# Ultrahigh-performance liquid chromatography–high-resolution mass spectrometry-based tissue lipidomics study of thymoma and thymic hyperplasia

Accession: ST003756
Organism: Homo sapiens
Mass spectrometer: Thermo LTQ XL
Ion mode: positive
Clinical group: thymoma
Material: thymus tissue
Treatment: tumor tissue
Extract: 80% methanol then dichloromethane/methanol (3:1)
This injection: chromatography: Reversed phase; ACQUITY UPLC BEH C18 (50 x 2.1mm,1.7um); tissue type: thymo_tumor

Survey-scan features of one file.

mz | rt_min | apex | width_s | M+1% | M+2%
763.552 | 10.76 | 1.1e4 | 15 | - | -
792.547 | 10.76 | 1.1e4 | 13 | - | -
788.543 | 10.77 | 5.4e4 | 15 | - | -
788.719 | 10.77 | 2.6e4 | 9 | - | -
760.621 | 10.77 | 2.4e4 | 21 | - | -
763.671 | 10.77 | 1.5e4 | 10 | - | -
788.458 | 10.79 | 1.9e4 | 12 | - | -
705.563 | 10.79 | 1.6e4 | 20 | - | -
766.575 | 10.80 | 6.7e4 | 30 | 44 | -
775.605 | 10.80 | 2.3e4 | 19 | - | -
762.554 | 10.80 | 2.1e4 | 20 | - | -
804.574 | 10.80 | 1.4e4 | 28 | - | -
788.351 | 10.80 | 1.3e4 | 27 | - | -
762.704 | 10.80 | 1.2e4 | 5 | - | -
793.568 | 10.80 | 1.1e4 | 10 | - | -
842.590 | 10.82 | 2.4e4 | 24 | - | -
770.590 | 10.82 | 1.7e4 | 10 | - | -
788.371 | 10.82 | 1.3e4 | 4 | - | -
734.548 | 10.82 | 1.3e4 | 12 | - | -
762.488 | 10.82 | 1.1e4 | 12 | - | -
788.793 | 10.83 | 1.4e4 | 11 | - | -
788.473 | 10.86 | 2.4e4 | 22 | 53 | -
788.779 | 10.86 | 1.6e4 | 9 | - | -
788.406 | 10.86 | 1.3e4 | 13 | 77 | -
788.673 | 10.88 | 7.9e4 | 35 | 46 | -
762.638 | 10.88 | 4.5e4 | 20 | - | -
789.695 | 10.88 | 4.3e4 | 14 | - | -
789.551 | 10.88 | 4.2e4 | 20 | - | -
791.643 | 10.88 | 3.5e4 | 21 | - | -
762.675 | 10.88 | 2.3e4 | 23 | - | -
788.845 | 10.88 | 2.0e4 | 23 | - | -
788.383 | 10.88 | 1.8e4 | 14 | - | -
789.858 | 10.88 | 1.3e4 | 14 | - | -
872.567 | 10.88 | 1.2e4 | 34 | - | -
866.652 | 10.89 | 3.7e4 | 29 | - | -
822.599 | 10.89 | 2.7e4 | 15 | - | -
788.505 | 10.91 | 4.2e4 | 31 | 49 | -
788.443 | 10.91 | 3.1e4 | 17 | 102 | -
788.458 | 10.91 | 2.4e4 | 22 | 91 | -
197.408 | 10.91 | 2.1e4 | 40 | - | -
788.424 | 10.91 | 2.0e4 | 13 | 92 | -
789.784 | 10.91 | 1.8e4 | 20 | - | -
794.583 | 10.91 | 1.4e4 | 14 | 81 | -
789.461 | 10.91 | 1.1e4 | 13 | - | -
837.545 | 10.91 | 1.1e4 | 46 | - | -
200.119 | 10.92 | 3.0e4 | 6 | - | -
820.582 | 10.92 | 1.5e4 | 14 | - | -
788.392 | 10.92 | 1.5e4 | 27 | - | -
197.282 | 10.92 | 1.3e4 | 32 | - | -
788.963 | 10.92 | 1.3e4 | 6 | 91 | -
789.768 | 10.92 | 1.3e4 | 28 | - | -
789.049 | 10.92 | 1.1e4 | 8 | - | -
655.546 | 10.94 | 1.7e4 | 8 | - | -
655.532 | 10.94 | 1.6e4 | 17 | - | -
800.464 | 10.94 | 1.5e4 | 9 | - | -
788.294 | 10.94 | 1.5e4 | 13 | - | -
789.778 | 10.94 | 1.4e4 | 11 | - | -
966.031 | 10.94 | 1.4e4 | 5 | - | -
788.946 | 10.94 | 1.3e4 | 14 | 101 | -
791.196 | 10.94 | 1.3e4 | 29 | - | -
413.785 | 10.94 | 1.2e4 | 17 | - | -
843.593 | 10.94 | 1.2e4 | 19 | - | -
830.604 | 10.94 | 1.2e4 | 18 | - | -
789.257 | 10.94 | 1.1e4 | 12 | 141 | -
197.157 | 10.95 | 4.2e4 | 40 | - | -
826.570 | 10.95 | 3.9e4 | 33 | 58 | -
198.260 | 10.95 | 3.7e4 | 22 | - | -
788.410 | 10.95 | 2.5e4 | 7 | - | -
763.642 | 10.95 | 1.8e4 | 11 | - | -
789.817 | 10.95 | 1.4e4 | 7 | - | -
788.941 | 10.95 | 1.4e4 | 18 | - | -
756.583 | 10.95 | 1.4e4 | 11 | - | -
789.719 | 10.97 | 3.0e4 | 31 | - | -
200.118 | 10.97 | 2.8e4 | 11 | - | -
797.607 | 10.97 | 2.6e4 | 38 | 51 | 66
784.594 | 10.97 | 2.6e4 | 4 | - | -
788.372 | 10.97 | 1.6e4 | 26 | 113 | -
273.494 | 10.97 | 1.6e4 | 12 | - | -
762.695 | 10.97 | 1.2e4 | 16 | - | -
538.519 | 10.97 | 1.1e4 | 13 | - | -
868.605 | 10.97 | 1.1e4 | 44 | - | -
788.514 | 10.98 | 5.1e4 | 17 | 44 | -
788.727 | 10.98 | 3.9e4 | 13 | 52 | -
813.693 | 10.98 | 2.6e4 | 9 | - | -
788.901 | 10.98 | 1.9e4 | 11 | 65 | -
789.753 | 10.98 | 1.8e4 | 6 | - | -
788.343 | 10.98 | 1.4e4 | 19 | - | -
786.581 | 10.98 | 1.2e4 | 17 | - | -
788.497 | 11.00 | 3.5e4 | 32 | 50 | -
788.753 | 11.00 | 3.5e4 | 21 | 47 | -
788.331 | 11.00 | 1.7e4 | 17 | - | -
788.916 | 11.00 | 1.2e4 | 15 | 101 | -
788.308 | 11.00 | 1.2e4 | 26 | - | -
788.977 | 11.00 | 1.2e4 | 11 | - | -
788.530 | 11.01 | 5.5e4 | 27 | 42 | -
811.697 | 11.01 | 3.7e4 | 25 | - | -
788.488 | 11.01 | 3.4e4 | 12 | 52 | -
788.746 | 11.01 | 3.0e4 | 17 | 55 | -
811.637 | 11.01 | 2.7e4 | 19 | - | -
789.491 | 11.01 | 1.8e4 | 16 | - | -
592.566 | 11.01 | 1.8e4 | 28 | - | -
1171.955 | 11.01 | 1.7e4 | 33 | - | -
338.330 | 11.01 | 1.5e4 | 9 | - | -
788.888 | 11.01 | 1.4e4 | 19 | 59 | -
814.595 | 11.01 | 1.3e4 | 9 | - | -
789.790 | 11.01 | 1.3e4 | 27 | - | -
788.563 | 11.03 | 6.9e4 | 30 | 60 | -
792.626 | 11.03 | 4.5e4 | 35 | 17 | -
429.343 | 11.03 | 1.8e4 | 8 | - | -
788.363 | 11.03 | 1.6e4 | 31 | 89 | -
636.569 | 11.03 | 1.3e4 | 9 | - | -
788.301 | 11.03 | 1.2e4 | 16 | - | -
789.517 | 11.04 | 2.6e4 | 22 | - | -
618.582 | 11.04 | 2.1e4 | 18 | 45 | -
789.737 | 11.04 | 1.9e4 | 33 | - | -
800.467 | 11.04 | 1.4e4 | 26 | - | -
798.653 | 11.04 | 1.3e4 | 6 | - | -
792.645 | 11.04 | 1.1e4 | 10 | - | -
789.386 | 11.04 | 1.1e4 | 13 | - | -
762.712 | 11.04 | 1.1e4 | 9 | - | -
788.859 | 11.06 | 1.5e4 | 22 | - | -
788.897 | 11.06 | 1.2e4 | 14 | 61 | -
814.672 | 11.07 | 5.1e4 | 23 | - | -
788.818 | 11.07 | 1.9e4 | 20 | 57 | -
788.407 | 11.07 | 1.6e4 | 23 | - | -
734.589 | 11.07 | 1.2e4 | 35 | - | -
833.649 | 11.09 | 1.3e4 | 32 | - | -
761.624 | 11.10 | 1.4e4 | 26 | - | -
788.960 | 11.10 | 1.3e4 | 14 | - | -
788.396 | 11.10 | 1.3e4 | 14 | - | -
785.595 | 11.10 | 1.3e4 | 21 | - | -
789.437 | 11.10 | 1.2e4 | 21 | - | -
104.070 | 11.10 | 1.1e4 | 8 | - | -
798.635 | 11.12 | 9.6e4 | 36 | 51 | -
788.728 | 11.12 | 3.7e4 | 14 | - | -
200.119 | 11.12 | 2.6e4 | 23 | - | -
814.689 | 11.12 | 1.5e4 | 44 | - | -
1172.958 | 11.12 | 1.3e4 | 37 | - | -
970.718 | 11.12 | 1.2e4 | 15 | 79 | -
657.485 | 11.12 | 1.2e4 | 31 | - | -
789.702 | 11.13 | 3.3e4 | 20 | - | -
788.447 | 11.13 | 1.7e4 | 8 | - | -
762.680 | 11.13 | 1.4e4 | 20 | - | -
804.589 | 11.13 | 1.1e4 | 24 | 54 | -
788.553 | 11.15 | 6.0e4 | 24 | - | -
789.540 | 11.15 | 2.3e4 | 11 | - | -
812.705 | 11.15 | 1.5e4 | 12 | - | -
429.345 | 11.15 | 1.2e4 | 7 | - | -
807.588 | 11.15 | 1.1e4 | 15 | - | -
789.592 | 11.16 | 8.7e4 | 8 | 29 | 21
814.601 | 11.16 | 2.5e4 | 7 | - | -
788.767 | 11.16 | 2.2e4 | 23 | 53 | -
814.658 | 11.18 | 2.8e4 | 10 | - | -
789.707 | 11.18 | 2.1e4 | 32 | - | -
787.660 | 11.18 | 2.1e4 | 26 | - | -
811.708 | 11.18 | 1.9e4 | 30 | 43 | -
789.530 | 11.18 | 1.8e4 | 17 | 31 | -
788.829 | 11.18 | 1.5e4 | 22 | - | -
804.573 | 11.19 | 1.3e4 | 12 | - | -
664.576 | 11.19 | 1.2e4 | 26 | - | -
789.577 | 11.21 | 4.7e4 | 8 | - | -
890.661 | 11.21 | 4.5e4 | 26 | - | -
200.120 | 11.21 | 2.0e4 | 5 | - | -
655.540 | 11.22 | 1.1e4 | 8 | - | -
813.693 | 11.24 | 2.2e4 | 6 | - | -
789.739 | 11.24 | 1.5e4 | 14 | - | -
789.506 | 11.24 | 1.2e4 | 14 | - | -
788.900 | 11.24 | 1.1e4 | 14 | - | -
788.699 | 11.25 | 5.0e4 | 28 | - | -
198.253 | 11.25 | 2.9e4 | 3 | - | -
891.665 | 11.25 | 2.8e4 | 30 | 30 | -
840.627 | 11.25 | 1.1e4 | 26 | - | -
762.574 | 11.27 | 2.1e4 | 22 | - | -
788.703 | 11.28 | 3.1e4 | 17 | - | -
429.333 | 11.30 | 1.2e4 | 13 | - | -
817.639 | 11.31 | 4.4e4 | 37 | - | -
788.734 | 11.31 | 1.6e4 | 5 | - | -
800.641 | 11.31 | 1.4e4 | 30 | - | -
760.621 | 11.33 | 2.6e4 | 12 | - | -
812.600 | 11.33 | 1.8e4 | 5 | - | -
788.470 | 11.33 | 1.3e4 | 15 | - | -
789.692 | 11.34 | 2.6e4 | 12 | 26 | -
788.751 | 11.34 | 1.8e4 | 6 | - | -
788.768 | 11.37 | 1.2e4 | 7 | - | -
641.511 | 11.37 | 1.1e4 | 21 | - | -
762.661 | 11.37 | 1.1e4 | 10 | - | -
789.573 | 11.39 | 2.1e4 | 9 | - | -
850.667 | 11.39 | 1.4e4 | 49 | - | -
785.588 | 11.39 | 1.1e4 | 22 | - | -
763.633 | 11.40 | 1.3e4 | 14 | - | -
815.614 | 11.40 | 1.3e4 | 17 | - | -
814.667 | 11.42 | 3.0e4 | 17 | - | -
198.259 | 11.42 | 2.4e4 | 4 | - | -
789.589 | 11.46 | 3.0e4 | 6 | - | -
789.565 | 11.48 | 1.6e4 | 6 | - | -
338.334 | 11.49 | 1.5e4 | 5 | - | -
816.658 | 11.49 | 1.5e4 | 14 | - | -
812.637 | 11.52 | 1.3e4 | 7 | - | -
788.676 | 11.54 | 2.0e4 | 14 | - | -
644.598 | 11.56 | 4.4e4 | 39 | 48 | -
384.336 | 11.56 | 1.5e4 | 34 | - | -
837.683 | 11.57 | 2.1e4 | 33 | 48 | -
789.695 | 11.57 | 1.1e4 | 15 | - | -
789.589 | 11.59 | 3.1e4 | 9 | - | -
720.555 | 11.59 | 1.9e4 | 13 | 46 | -
717.562 | 11.60 | 1.2e4 | 25 | - | -
664.589 | 11.65 | 1.6e4 | 29 | - | -
822.600 | 11.66 | 6.0e4 | 32 | - | -
716.559 | 11.66 | 2.8e4 | 34 | - | -
788.595 | 11.68 | 5.1e4 | 17 | - | -
788.539 | 11.68 | 2.0e4 | 6 | 58 | -
823.602 | 11.71 | 2.8e4 | 29 | - | -
916.678 | 11.71 | 1.3e4 | 33 | - | -
356.352 | 11.71 | 1.1e4 | 126 | - | -
788.568 | 11.73 | 2.3e4 | 13 | - | -
789.660 | 11.73 | 1.8e4 | 13 | - | -
644.561 | 11.73 | 1.5e4 | 26 | 47 | -
749.578 | 11.74 | 3.3e4 | 28 | - | -
506.528 | 11.74 | 1.2e4 | 39 | 40 | -
756.634 | 11.79 | 1.7e4 | 16 | - | -
778.622 | 11.79 | 1.4e4 | 20 | - | -
605.533 | 11.79 | 1.3e4 | 18 | - | -
384.336 | 11.80 | 1.4e4 | 8 | - | -
200.120 | 11.80 | 1.4e4 | 8 | - | -
691.527 | 11.80 | 1.0e4 | 13 | - | -
667.527 | 11.83 | 2.5e4 | 14 | - | -
624.555 | 11.85 | 1.2e4 | 14 | - | -
690.603 | 11.88 | 4.5e4 | 29 | 47 | 11
339.345 | 11.88 | 1.9e4 | 90 | - | -
809.668 | 11.90 | 2.1e4 | 30 | 27 | -
683.501 | 11.90 | 1.7e4 | 16 | - | -
788.659 | 11.93 | 2.5e4 | 9 | - | -
789.589 | 11.93 | 1.3e4 | 6 | - | -
746.544 | 11.94 | 2.1e4 | 21 | 48 | -
384.336 | 11.94 | 2.0e4 | 30 | - | -
824.652 | 11.96 | 1.0e5 | 33 | 41 | 11
808.665 | 11.96 | 4.9e4 | 14 | - | -
716.619 | 12.01 | 2.7e4 | 32 | - | -
714.603 | 12.02 | 1.9e4 | 55 | - | -
384.330 | 12.02 | 1.2e4 | 8 | - | -
768.690 | 12.04 | 1.4e4 | 78 | - | -
709.516 | 12.05 | 1.5e4 | 40 | - | -
200.122 | 12.07 | 1.1e4 | 9 | - | -
848.651 | 12.15 | 2.2e4 | 32 | 58 | -
746.546 | 12.15 | 1.5e4 | 11 | - | -
866.663 | 12.17 | 1.0e5 | 50 | 48 | 12
798.601 | 12.17 | 2.5e4 | 44 | 48 | -
605.516 | 12.17 | 1.8e4 | 12 | 48 | -
804.590 | 12.17 | 1.2e4 | 20 | - | -
646.577 | 12.23 | 3.3e4 | 28 | 34 | -
429.416 | 12.23 | 1.9e4 | 9 | - | -
831.694 | 12.25 | 2.8e4 | 33 | - | -
200.123 | 12.25 | 1.1e4 | 15 | - | -
780.618 | 12.26 | 1.1e4 | 21 | 59 | -
813.684 | 12.31 | 9.6e4 | 34 | 39 | -
717.622 | 12.31 | 1.2e4 | 36 | - | -
900.683 | 12.31 | 1.1e4 | 29 | - | -
772.621 | 12.33 | 4.7e4 | 37 | 39 | -
198.257 | 12.33 | 1.5e4 | 6 | - | -
832.697 | 12.33 | 1.4e4 | 33 | - | -
803.635 | 12.34 | 5.0e4 | 37 | - | -
844.605 | 12.36 | 3.5e4 | 49 | 49 | -
429.396 | 12.36 | 1.3e4 | 35 | 31 | -
429.419 | 12.36 | 1.2e4 | 21 | - | -
780.628 | 12.36 | 1.1e4 | 11 | 48 | -
773.653 | 12.37 | 3.6e4 | 35 | - | -
767.687 | 12.37 | 2.5e4 | 55 | - | -
198.258 | 12.37 | 1.4e4 | 10 | - | -
429.391 | 12.47 | 1.2e4 | 28 | - | -
892.678 | 12.50 | 1.4e4 | 63 | 65 | -
874.667 | 12.52 | 1.5e4 | 36 | - | -
198.253 | 12.52 | 1.4e4 | 9 | - | -
804.637 | 12.52 | 1.2e4 | 34 | 24 | -
819.592 | 12.54 | 1.7e4 | 57 | - | -
825.680 | 12.57 | 1.4e4 | 49 | - | -
184.074 | 12.59 | 6.0e4 | 146 | - | -
151.035 | 12.60 | 1.1e4 | 67 | - | -
118.086 | 12.62 | 9.5e4 | 177 | - | -
818.590 | 12.63 | 4.3e4 | 50 | - | -
429.394 | 12.63 | 1.2e4 | 16 | - | -
198.255 | 12.65 | 1.4e4 | 8 | - | -
384.363 | 12.65 | 1.2e4 | 8 | - | -
427.389 | 12.67 | 1.7e4 | 103 | - | -
384.334 | 12.68 | 1.8e4 | 10 | - | -
384.340 | 12.72 | 2.7e4 | 5 | - | -
586.540 | 12.72 | 2.5e4 | 18 | - | -
384.337 | 12.73 | 1.7e4 | 36 | - | -
829.678 | 12.75 | 1.8e4 | 36 | - | -
338.327 | 12.80 | 1.0e4 | 6 | - | -
667.527 | 12.81 | 5.8e4 | 15 | 38 | -
683.501 | 12.81 | 4.4e4 | 17 | 50 | 9
716.618 | 12.83 | 2.4e4 | 33 | - | -
429.396 | 12.83 | 1.4e4 | 21 | - | -
617.511 | 12.89 | 5.2e4 | 33 | 31 | 8
633.485 | 12.91 | 2.9e4 | 33 | 37 | -
200.121 | 12.91 | 1.1e4 | 15 | - | -
782.606 | 12.93 | 8.0e4 | 29 | 36 | 12
384.336 | 12.93 | 1.5e4 | 18 | - | -
198.257 | 12.93 | 1.3e4 | 20 | - | -
717.621 | 12.93 | 1.2e4 | 15 | 23 | -
850.669 | 12.94 | 9.2e4 | 34 | - | -
494.529 | 12.97 | 3.1e4 | 18 | 34 | -
641.591 | 12.99 | 4.5e4 | 35 | 15 | -
750.628 | 12.99 | 3.4e4 | 39 | - | -
125.986 | 12.99 | 2.7e4 | 100 | - | -
776.642 | 13.02 | 1.6e4 | 41 | - | -
824.652 | 13.06 | 5.8e4 | 38 | 61 | -
851.671 | 13.06 | 4.4e4 | 35 | 23 | -
304.300 | 13.07 | 2.4e4 | 131 | - | -
801.655 | 13.07 | 1.6e4 | 63 | - | -
142.026 | 13.09 | 1.3e4 | 13 | - | -
122.096 | 13.10 | 1.7e4 | 108 | - | -
384.335 | 13.12 | 1.6e4 | 32 | 36 | -
806.605 | 13.14 | 7.9e4 | 34 | - | -
800.652 | 13.14 | 4.1e4 | 49 | - | -
552.571 | 13.14 | 3.2e4 | 19 | 31 | -
878.689 | 13.14 | 1.9e4 | 38 | - | -
807.608 | 13.19 | 3.2e4 | 36 | - | -
198.260 | 13.22 | 1.3e4 | 12 | - | -
186.044 | 13.27 | 9.1e4 | 295 | - | -
732.581 | 13.27 | 2.4e4 | 25 | - | -
103.123 | 13.33 | 2.7e4 | 83 | - | -
623.644 | 13.35 | 1.3e4 | 31 | 40 | -
167.013 | 13.38 | 7.7e4 | 153 | - | -
877.687 | 13.38 | 7.4e4 | 36 | - | -
114.066 | 13.38 | 4.6e4 | 155 | - | -
457.436 | 13.38 | 2.4e4 | 68 | - | -
798.600 | 13.42 | 2.2e4 | 29 | - | -
824.615 | 13.42 | 1.5e4 | 38 | - | -
273.254 | 13.42 | 1.2e4 | 96 | - | -
104.107 | 13.45 | 1.8e4 | 64 | - | -
125.107 | 13.45 | 1.8e4 | 45 | - | -
833.623 | 13.47 | 1.6e4 | 17 | - | -
429.394 | 13.47 | 1.4e4 | 32 | - | -
113.107 | 13.48 | 3.7e4 | 104 | - | -
429.421 | 13.48 | 1.4e4 | 25 | - | -
130.159 | 13.51 | 2.1e4 | 42 | - | -
659.500 | 13.53 | 2.7e4 | 56 | - | -
115.123 | 13.55 | 2.7e4 | 51 | - | -
832.620 | 13.55 | 2.5e4 | 35 | - | -
198.255 | 13.55 | 1.3e4 | 17 | - | -
111.091 | 13.56 | 3.6e4 | 25 | - | -
436.342 | 13.56 | 2.4e4 | 86 | 26 | -
429.418 | 13.56 | 1.3e4 | 52 | 26 | -
643.527 | 13.61 | 3.3e4 | 54 | 41 | -
692.619 | 13.61 | 1.1e4 | 17 | - | -
640.577 | 13.68 | 2.5e4 | 31 | - | -
630.618 | 13.71 | 2.6e4 | 29 | - | -
384.337 | 13.71 | 2.3e4 | 31 | - | -
827.670 | 13.73 | 1.6e4 | 35 | - | -
426.319 | 13.74 | 1.9e4 | 21 | 58 | -
813.797 | 13.74 | 1.3e4 | 5 | - | -
814.614 | 13.74 | 1.3e4 | 7 | 29 | -
200.121 | 13.74 | 1.1e4 | 16 | - | -
813.790 | 13.76 | 2.1e4 | 9 | 57 | 22
813.577 | 13.76 | 1.6e4 | 9 | - | -
826.667 | 13.77 | 3.1e4 | 37 | - | -
762.636 | 13.77 | 1.2e4 | 30 | - | -
813.649 | 13.79 | 6.9e4 | 7 | 57 | -
883.646 | 13.79 | 3.4e4 | 32 | 50 | -
813.621 | 13.79 | 3.3e4 | 33 | - | -
813.767 | 13.79 | 3.3e4 | 13 | - | -
814.744 | 13.79 | 1.7e4 | 5 | - | -
813.727 | 13.81 | 7.5e4 | 26 | 53 | 15
813.653 | 13.81 | 7.3e4 | 18 | 54 | -
814.604 | 13.81 | 1.2e4 | 22 | - | -
813.779 | 13.82 | 2.0e4 | 27 | - | -
384.336 | 13.82 | 1.8e4 | 12 | - | -
198.255 | 13.82 | 1.7e4 | 6 | - | -
660.504 | 13.82 | 1.2e4 | 32 | - | -
814.749 | 13.84 | 1.8e4 | 28 | 35 | -
972.734 | 13.85 | 6.2e4 | 21 | 56 | 20
813.526 | 13.85 | 1.3e4 | 26 | 45 | -
814.654 | 13.87 | 4.6e4 | 13 | 24 | -
384.336 | 13.87 | 2.9e4 | 19 | - | -
813.844 | 13.89 | 1.1e4 | 25 | - | -
813.559 | 13.90 | 1.6e4 | 37 | - | -
813.545 | 13.92 | 1.6e4 | 21 | - | -
814.770 | 13.92 | 1.4e4 | 13 | 44 | -
826.162 | 13.92 | 1.1e4 | 13 | - | -
813.654 | 13.93 | 7.4e4 | 16 | - | -
813.603 | 13.93 | 2.4e4 | 16 | - | -
826.676 | 13.95 | 4.3e4 | 17 | - | -
648.462 | 13.95 | 3.7e4 | 20 | - | -
894.684 | 13.95 | 1.4e4 | 20 | - | -
897.635 | 13.95 | 1.2e4 | 34 | 62 | -
756.590 | 13.96 | 2.9e4 | 41 | - | -
851.638 | 13.96 | 2.1e4 | 14 | 41 | -
203.424 | 13.96 | 2.0e4 | 33 | 18 | -
814.776 | 13.96 | 1.4e4 | 9 | - | -
843.666 | 13.98 | 9.7e4 | 23 | - | -
835.665 | 13.98 | 8.5e4 | 21 | 50 | 12
852.683 | 13.98 | 3.9e4 | 27 | 55 | 18
814.644 | 13.98 | 3.0e4 | 7 | - | -
200.122 | 13.98 | 1.5e4 | 17 | - | -
764.607 | 13.98 | 1.1e4 | 7 | - | -
813.482 | 13.98 | 1.1e4 | 24 | 151 | -
688.588 | 13.99 | 5.3e4 | 20 | - | -
817.669 | 14.01 | 2.0e4 | 27 | - | -
827.680 | 14.01 | 1.8e4 | 20 | - | -
